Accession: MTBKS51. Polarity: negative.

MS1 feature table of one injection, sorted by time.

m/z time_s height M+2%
234.824 921 1.4e1 -
299.259 921 1.4e1 -
425.274 922 3.2e1 -
569.408 922 2.6e1 -
144.923 922 2.2e1 -
199.805 922 2.1e1 -
805.593 922 1.2e1 -
713.177 922 2.9e1 -
249.155 922 1.1e1 -
859.626 922 1.0e1 -
494.102 923 4.7e1 -
125.926 923 2.3e1 -
458.321 923 1.5e1 -
684.516 924 3.6e1 -
572.431 924 3.2e1 -
1026.537 924 1.8e1 -
459.314 924 1.6e1 -
277.152 924 1.3e1 -
199.851 924 5.4e1 -
669.512 924 4.9e1 -
200.853 925 5.4e1 -
407.264 925 2.7e1 -
713.491 925 2.5e1 -
486.292 925 1.7e1 -
509.360 925 1.5e1 -
945.668 925 1.2e1 -
197.811 925 4.4e1 -
114.933 925 2.8e1 -
208.822 925 2.2e1 -
310.738 925 1.2e1 -
125.929 926 2.8e1 -
308.743 926 2.1e1 -
406.269 926 5.6e1 -
451.325 926 5.0e1 -
293.179 926 4.3e1 -
899.692 926 2.6e1 -
482.329 926 1.7e1 -
439.303 926 1.4e1 -
168.836 927 5.2e1 -
136.889 927 4.0e1 -
884.665 927 3.4e1 -
234.813 927 1.8e1 -
481.333 927 3.6e1 -
495.328 927 2.7e1 -
113.925 927 2.6e1 -
698.507 927 2.6e1 -
979.555 927 1.4e1 -
218.819 927 1.3e1 -
886.675 928 1.9e1 -
125.933 928 2.3e1 -
210.818 929 2.0e1 -
310.747 929 1.8e1 -
1028.540 930 1.7e1 -
208.826 930 2.6e1 -
219.845 931 2.6e1 -
125.878 931 1.4e1 -
118.934 931 1.4e1 -
483.339 931 3.7e1 -
846.605 931 2.1e1 -
195.814 932 4.0e1 -
114.935 932 2.7e1 -
905.679 932 2.7e1 -
249.149 932 1.1e1 -
1029.600 932 1.1e1 -
197.806 932 5.3e1 -
916.689 932 3.8e1 -
923.655 932 1.9e1 -
135.894 932 1.3e1 -
572.435 933 2.7e1 -
308.748 933 2.5e1 -
321.212 933 2.1e1 -
241.795 933 1.7e1 -
112.986 933 3.8e1 -
496.100 933 2.8e1 -
930.704 933 1.8e1 -
153.868 933 1.7e1 -
127.874 933 1.5e1 -
406.272 934 5.4e1 -
199.805 934 2.9e1 -
713.501 934 2.4e1 -
698.483 934 2.2e1 -
939.641 934 1.1e1 -
697.510 934 3.6e1 -
325.188 934 2.4e1 -
486.297 935 2.0e1 -
847.618 935 1.9e1 -
210.821 935 1.8e1 -
306.747 935 1.6e1 -
885.667 935 3.7e1 -
321.228 935 2.3e1 -
118.925 935 1.9e1 -
726.499 935 1.7e1 -
172.835 936 4.8e1 -
899.684 936 3.6e1 -
873.667 936 2.5e1 -
219.846 936 2.5e1 -
709.556 936 1.6e1 -
496.333 936 1.0e1 -
995.571 936 9.1e0 -
628.441 936 4.2e1 -
